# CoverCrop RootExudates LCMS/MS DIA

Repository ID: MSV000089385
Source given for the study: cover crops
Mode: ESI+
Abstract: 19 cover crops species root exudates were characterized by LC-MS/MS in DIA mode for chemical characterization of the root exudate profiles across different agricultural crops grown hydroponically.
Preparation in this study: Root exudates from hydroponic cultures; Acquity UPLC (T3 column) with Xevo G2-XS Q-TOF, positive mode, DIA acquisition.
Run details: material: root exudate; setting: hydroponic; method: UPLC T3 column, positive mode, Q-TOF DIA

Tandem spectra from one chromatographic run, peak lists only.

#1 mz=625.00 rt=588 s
strong (>30%): 595.325 596.328 515.262
medium (5-30%): 456.269 478.282 279.094 201.047 399.180 434.257 456.770 437.096 383.206 251.179 478.784 133.086 623.304 84.960 516.268 500.296 353.210 539.284 597.333

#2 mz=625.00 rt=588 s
strong (>30%): 595.325 515.262 596.328 478.282
medium (5-30%): 456.268 437.095 500.296 279.094 201.047 478.784 399.180 456.770 251.180 383.205 623.305 84.960 133.087 353.210 516.269 434.256 319.223 539.282

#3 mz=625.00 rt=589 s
strong (>30%): 595.325 515.262 437.095 478.282 500.295 596.328
medium (5-30%): 456.269 478.785 201.047 279.093 399.179 84.960 623.305 500.797 411.095 383.205 319.224 133.087 522.309 516.268 456.771 251.180

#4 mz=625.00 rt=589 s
strong (>30%): 595.325 437.095 515.262 500.296 478.282 411.094 279.094 201.047 522.308 456.269 500.798
medium (5-30%): 596.330 478.784 84.960 383.204 623.304 399.178 516.266 319.224 98.963 601.302 522.811

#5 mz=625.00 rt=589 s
strong (>30%): 515.262 437.096 411.094 500.296 595.326 478.283 522.308 201.047 279.094 500.797
medium (5-30%): 84.960 623.305 478.785 516.266 412.094 319.223 544.321 383.205 98.963 321.240 522.809 596.329

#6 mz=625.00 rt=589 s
strong (>30%): 515.262 411.094 437.095 500.296 201.047 279.094 522.308
medium (5-30%): 412.095 516.267 544.321 84.960 595.326 478.282 500.798 413.092 319.224 522.810 623.306 281.052 98.962 100.077 383.206

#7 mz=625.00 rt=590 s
strong (>30%): 411.094 515.262 437.096 412.095
medium (5-30%): 522.309 201.048 279.094 500.296 516.267 544.323 413.093 281.052 84.960 319.225 522.811 100.076 207.033 623.306 383.207 98.962 544.824 497.276

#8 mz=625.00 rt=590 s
strong (>30%): 411.094 515.262 412.095
medium (5-30%): 201.047 279.094 437.096 516.266 522.310 413.092 544.320 281.051 84.959 319.225 500.294 207.032 98.962 566.335 497.276 522.812 100.076 321.240 544.823

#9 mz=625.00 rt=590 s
strong (>30%): 411.094 515.262 412.095
medium (5-30%): 201.047 279.094 413.092 281.051 516.264 319.224 544.321 84.960 207.033 566.335 522.309 172.170 497.272 98.962 321.240 437.097 100.077 588.348 566.837

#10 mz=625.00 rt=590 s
strong (>30%): 411.093 515.262 412.094 201.047
medium (5-30%): 279.094 413.092 172.170 281.051 84.960 319.224 207.033 516.267 566.337 497.275 544.322 98.962 100.076 588.347 321.239 522.308 301.075 383.206

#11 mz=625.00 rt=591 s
strong (>30%): 411.094 515.263 172.170 412.094 201.047 279.094
medium (5-30%): 281.052 319.224 413.091 84.960 516.266 497.275 207.034 100.077 98.962 566.332 301.076 321.240 254.249 588.347 371.164 278.249

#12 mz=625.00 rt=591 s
strong (>30%): 411.093 515.263 172.170 412.095 201.047 279.094
medium (5-30%): 413.093 84.960 319.224 281.052 254.248 497.271 98.962 207.033 100.076 278.248 610.363 321.240 588.349 516.265 467.106 566.334

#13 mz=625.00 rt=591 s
strong (>30%): 411.095 515.262 172.170 279.094 201.047 412.095
medium (5-30%): 319.224 84.960 281.052 413.093 497.274 98.962 100.076 254.250 207.032 467.106 301.077 610.362 278.250 516.266 371.163 321.239

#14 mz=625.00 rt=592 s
strong (>30%): 411.094 279.093 515.262 201.046 172.170 412.095 319.224 84.960
medium (5-30%): 98.961 497.272 413.092 100.076 278.248 327.250 281.052 301.076 467.107 283.224 254.247 321.239 207.033 516.265

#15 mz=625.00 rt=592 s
strong (>30%): 411.094 515.262 279.094 201.047 319.224 172.170 84.960 412.095 98.962 327.250
medium (5-30%): 283.225 589.313 497.273 301.076 100.077 278.249 355.245 467.105 281.052 475.308 413.091 371.164

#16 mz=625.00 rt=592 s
strong (>30%): 515.263 411.094 201.047 279.094 319.224 84.960 589.314 283.225 327.251 355.245 98.962 100.076 172.170 278.248 371.164 412.096 497.273 467.106
medium (5-30%): 321.242 475.306 453.291 290.248

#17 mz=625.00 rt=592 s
strong (>30%): 201.047 279.094 515.262 355.246 319.224 411.094 84.960 327.251 98.962 589.314 100.076 283.223 371.164 475.304 497.275 453.292 278.250 467.107 290.249
medium (5-30%): 301.076 124.088 433.256

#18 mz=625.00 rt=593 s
strong (>30%): 201.047 515.263 279.094 319.225 355.246 84.960 98.963 327.251 283.224 589.314 100.076 475.306 411.094 467.108 278.248 371.164 479.314 453.292 301.076 290.248 429.282
medium (5-30%): 124.087

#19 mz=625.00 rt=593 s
strong (>30%): 279.094 201.047 355.246 319.223 515.262 327.251 84.960 98.962 429.284 453.293 100.076 278.248 479.314 301.075 475.304 467.107 589.315
medium (5-30%): 497.275 371.164 321.240 283.224 290.247

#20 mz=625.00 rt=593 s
strong (>30%): 279.094 201.047 319.224 84.960 355.246 98.962 327.250 515.263 475.305 479.312 100.076 453.292 283.224 371.164 278.249 467.107 429.282 301.078 290.249 325.216
medium (5-30%): 497.322 321.241

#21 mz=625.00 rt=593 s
strong (>30%): 279.094 319.224 201.047 84.960 327.250 479.313 98.962 355.245 100.076 475.306 371.165 453.290 301.077 278.247 497.272 467.107 515.262 325.214 429.280 124.088
medium (5-30%): 283.222 503.354

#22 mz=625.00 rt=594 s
strong (>30%): 201.047 327.251 279.094 319.224 84.960 479.315 98.962 325.215 475.305 100.077 453.292 278.248 371.162 497.275 497.318 301.076 467.107 545.290
medium (5-30%): 431.283 503.354 283.223 603.407

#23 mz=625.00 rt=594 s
strong (>30%): 327.251 279.094 201.047 319.224 325.214 84.960 479.314 98.961
medium (5-30%): 475.307 100.076 278.248 545.288 497.318 371.163 453.291 603.408 497.276 467.107 409.266 290.250 301.076 321.238

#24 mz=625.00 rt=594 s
strong (>30%): 327.250 325.213 279.094 319.224
medium (5-30%): 201.046 84.960 479.312 328.254 399.272 475.307 100.076 98.962 371.277 453.291 603.405 545.286 278.248 467.107 371.162 497.318 290.248 497.273

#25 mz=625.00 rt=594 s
strong (>30%): 327.251 325.214
medium (5-30%): 279.094 319.224 201.047 399.271 328.255 84.960 371.275 98.962 603.407 475.303 453.291 100.076 545.289 497.319 479.312 371.164 326.217 467.107 519.331 503.356

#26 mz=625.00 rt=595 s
strong (>30%): 327.251 325.214
medium (5-30%): 328.254 399.272 319.224 279.093 201.047 371.277 84.960 603.406 98.962 589.316 475.306 326.218 497.317 100.076 453.292 278.249 467.107
weak (<5%): 409.269 479.315 545.286

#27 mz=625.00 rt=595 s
strong (>30%): 327.251
medium (5-30%): 325.214 328.254 399.272 319.225 279.094 201.047 603.409 371.277 589.313 84.960 98.962
weak (<5%): 326.218 409.268 228.233 497.318 475.305 290.248 100.077 467.104 324.328 133.087

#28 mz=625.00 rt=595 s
strong (>30%): 327.251
medium (5-30%): 325.214 328.254 399.272 589.315 319.224 279.093 201.047 603.408 371.277
weak (<5%): 324.327 84.960 228.233 98.962 409.265 326.217 497.318 475.304 278.249 133.087 467.105 400.274

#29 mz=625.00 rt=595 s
strong (>30%): 327.251
medium (5-30%): 328.254 325.214 399.272 589.316 319.225 324.326 603.407 279.094
weak (<5%): 201.047 371.277 228.233 84.960 409.267 98.962 326.219 475.304 133.086 278.247 590.318 519.331 100.076

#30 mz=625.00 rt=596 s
strong (>30%): 327.251
medium (5-30%): 328.254 325.214 399.272 319.224 589.315 324.326 603.408 201.047 279.094
weak (<5%): 371.277 228.232 84.960 98.962 105.070 497.317 409.266 590.318 100.076 467.106 133.086 278.249

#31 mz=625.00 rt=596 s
strong (>30%): 327.251
medium (5-30%): 328.254 325.214 319.224 279.094 324.325 603.407 589.314 399.271 201.047 371.276
weak (<5%): 228.232 133.086 409.265 84.960 105.070 98.962 467.104 100.076 475.304 497.318 482.255

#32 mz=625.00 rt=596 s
strong (>30%): 327.250
medium (5-30%): 328.254 319.224 603.407 324.327 371.276 279.093 325.214 589.314 201.047 105.070 399.272 409.266 504.268
weak (<5%): 443.298 482.255 84.959 98.962 526.283 133.087 228.233 100.076

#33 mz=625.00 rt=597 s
strong (>30%): 327.250
medium (5-30%): 319.224 328.254 603.407 105.070 279.094 201.046 443.298 371.276 324.327 504.269 526.281 409.266 482.255 548.296 133.086 84.960 589.314 98.962 504.771 325.214
weak (<5%): 526.783

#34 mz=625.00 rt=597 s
strong (>30%): 327.251
medium (5-30%): 443.298 319.224 603.407 371.277 105.070 526.282 504.269 328.253 279.095 201.046 548.293 526.783 482.255 570.307 133.087 409.265 84.960 504.770 324.326 98.962 548.796

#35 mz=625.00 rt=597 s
strong (>30%): 327.251 443.298 371.277 105.070 603.408 319.225 526.282 548.295 504.268
medium (5-30%): 570.308 201.047 279.093 526.784 548.796 409.267 592.321 482.255 570.810 328.254 133.086 84.960 98.962

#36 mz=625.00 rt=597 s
strong (>30%): 327.251 371.276 443.297 105.070 548.295 526.281 603.407 319.225 570.307 548.797 504.269 592.321
medium (5-30%): 279.094 526.784 201.047 570.809 133.086 409.267 614.334 592.822 504.772 84.960

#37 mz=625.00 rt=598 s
strong (>30%): 371.277 443.298 327.251 105.070 570.309 548.295 603.407 526.281 592.322 319.225
medium (5-30%): 548.797 570.809 614.334 592.822 133.087 504.268 526.784 279.093 372.281 201.047 409.267 614.834

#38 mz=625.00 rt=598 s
strong (>30%): 371.277 443.298 570.308 105.070 548.295
medium (5-30%): 592.321 327.251 603.408 570.810 526.282 614.334 319.224 372.280 592.822 133.087 548.797 279.093 201.047 614.835 409.266 526.782 487.325

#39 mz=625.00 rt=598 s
strong (>30%): 371.277
medium (5-30%): 105.070 592.321 570.307 614.335 372.280 603.407 443.298 327.250 548.294 487.324 570.809 319.225 592.823 614.838 133.087 526.282 201.047 279.093 548.797 324.327 409.266

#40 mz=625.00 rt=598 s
strong (>30%): 371.277
medium (5-30%): 105.070 487.324 372.280 614.335 592.322 324.326 603.408 570.308 133.087 548.295 614.837 327.250 592.822 570.810 443.297 201.047 279.094 319.224 526.282 409.267 548.798

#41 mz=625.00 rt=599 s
strong (>30%): 371.277
medium (5-30%): 487.324 324.326 105.070 372.281 614.335 603.407 133.087 592.321 570.308 279.094 614.836 592.824 548.295 327.250 201.047 526.282 319.224 504.269 527.269 409.266 482.257

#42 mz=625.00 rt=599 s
strong (>30%): 371.277 324.327
medium (5-30%): 487.324 105.070 372.280 603.408 526.282 504.269 133.087 548.296 570.308 614.335 592.320 482.256 201.046 527.265 279.094 529.364 531.350 614.836 327.250 526.783

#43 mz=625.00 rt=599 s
strong (>30%): 371.277 324.326 487.324 105.070
medium (5-30%): 526.283 504.270 548.295 482.256 531.351 372.280 570.307 133.086 526.785 504.771 592.322 603.408 279.094 527.269 548.796 201.046 529.365 614.334

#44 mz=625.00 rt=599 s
strong (>30%): 371.277 105.070 324.326 526.282 504.269 548.295 487.324 531.351 570.308
medium (5-30%): 482.256 526.783 504.771 548.797 592.321 133.087 415.303 527.275 570.810 372.281 603.407 614.334 279.094

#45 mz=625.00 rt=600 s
strong (>30%): 105.070 526.282 548.296 371.277 504.269 570.308 531.350 526.784 324.327 548.796 592.322 570.810 504.771 482.256 415.303 487.324
medium (5-30%): 614.334 592.823 133.087 527.281 482.758 371.163

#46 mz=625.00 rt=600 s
strong (>30%): 105.070 548.296 526.282 570.309 531.351 504.270 592.322 548.797 570.810 526.784 371.277 415.303 614.335 592.823 504.770
medium (5-30%): 324.327 482.256 614.836 527.283 575.378 227.201 371.163

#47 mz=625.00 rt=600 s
strong (>30%): 105.070 548.295 570.309 526.282 592.322 548.797 570.810 531.351 415.303 504.269 614.335 592.824 526.784 575.377 614.837
medium (5-30%): 371.277 504.771 371.164 482.255 549.300 571.312 227.201

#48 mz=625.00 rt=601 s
strong (>30%): 105.070 570.309 548.296 592.322 526.283 614.335 570.810 415.303 592.824 548.798 575.377 531.351 614.837 526.785 504.270
medium (5-30%): 371.163 227.201 571.312 504.772 371.277 593.326 549.299

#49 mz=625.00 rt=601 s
strong (>30%): 105.070 570.309 592.322 548.296 614.335 592.823 570.810 575.377 526.283 415.304 614.837 548.798 531.351 526.784 371.163
medium (5-30%): 227.201 504.270 593.326 571.311 619.404 615.338 133.087

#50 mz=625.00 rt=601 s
strong (>30%): 592.322 105.070 570.309 614.335 575.377 548.295 592.823 614.836 570.810 415.303 548.797 526.282 619.403 371.163 227.201
medium (5-30%): 593.326 526.785 615.338 531.351 571.311 576.380 133.086

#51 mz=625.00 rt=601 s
strong (>30%): 614.335 592.321 105.070 570.308 575.376 619.403 614.836 592.823 548.295 371.163 570.809 415.303 227.201 548.797
medium (5-30%): 615.339 526.282 593.325 459.329 576.379 437.094 133.087 620.406

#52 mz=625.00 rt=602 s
strong (>30%): 619.403 614.334 105.070 592.321 575.377 371.163 570.309 614.836 227.201 592.823 459.330 415.303 548.295 570.810
medium (5-30%): 437.095 620.407 615.338 548.797 576.381 133.087 593.325 526.282

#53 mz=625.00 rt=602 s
strong (>30%): 619.404 371.163 614.334 227.201 105.070 459.329 575.377 592.322 614.836 620.407
medium (5-30%): 437.096 570.308 592.824 415.304 570.810 548.295 365.146 133.087 201.047 615.337 279.095 576.380

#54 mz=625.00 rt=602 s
strong (>30%): 619.403 371.163 459.330 227.201 614.336 105.070 620.407
medium (5-30%): 437.095 575.377 592.321 365.146 614.837 279.094 201.047 570.310 415.303 592.824 133.087 429.318 372.167 460.332 98.962

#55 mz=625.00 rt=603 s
strong (>30%): 619.403 371.163 227.201 459.329
medium (5-30%): 620.406 437.095 365.146 279.095 105.070 614.335 201.047 325.177 575.378 460.333 503.356 429.318 372.167 592.321 614.836 415.303 133.087 98.962

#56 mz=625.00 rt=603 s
strong (>30%): 371.163 619.404 227.201 459.330 325.178
medium (5-30%): 503.356 365.146 279.094 620.407 201.047 437.095 303.196 460.332 372.167 105.070 429.318 133.087 98.962 424.146 415.304 483.368 84.960

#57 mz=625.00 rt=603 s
strong (>30%): 371.163 227.201 325.178 459.329 619.403 503.355 303.196
medium (5-30%): 365.145 279.094 201.047 372.167 429.318 483.368 98.962 473.345 424.146 133.087 460.333 620.406 319.224 326.182 228.205

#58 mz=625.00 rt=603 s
strong (>30%): 371.163 325.178 227.201 503.356 459.328 303.197
medium (5-30%): 365.147 279.094 619.402 201.047 326.182 372.167 98.962 429.317 473.345 504.358 84.960 100.077 483.369 424.147 319.225 133.087

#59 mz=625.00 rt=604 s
strong (>30%): 325.178 371.163 227.201 503.355 303.196
medium (5-30%): 201.047 459.329 365.146 279.094 326.181 473.344 504.359 98.962 429.316 547.380 372.166 615.315 84.960 527.262 133.087 385.293 619.401

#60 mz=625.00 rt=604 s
strong (>30%): 325.178 371.163 503.356 227.201 303.196
medium (5-30%): 279.095 547.382 527.264 365.145 201.046 459.330 326.181 473.346 98.962 372.167 504.359 84.960 429.314 100.076 385.295 615.317 133.086

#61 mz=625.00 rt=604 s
strong (>30%): 325.178 371.163 503.355 227.201 547.382 303.196 279.095 527.262
medium (5-30%): 201.047 365.146 473.344 326.181 98.962 84.960 429.313 372.167 133.088 504.358 459.330 517.371 290.248 385.292

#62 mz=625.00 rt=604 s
strong (>30%): 371.163 325.178 547.383 227.202 503.356 527.262 303.197 279.094
medium (5-30%): 201.047 365.147 473.345 98.962 429.315 517.372 372.167 548.385 84.960 326.182 615.315 290.249 100.076 133.086

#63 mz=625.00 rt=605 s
strong (>30%): 371.163 547.382 325.178 227.201 527.262 503.355 201.047 279.094
medium (5-30%): 365.146 429.316 303.195 473.346 98.962 548.385 84.960 591.408 517.369 431.261 372.167 615.315 133.087 290.249
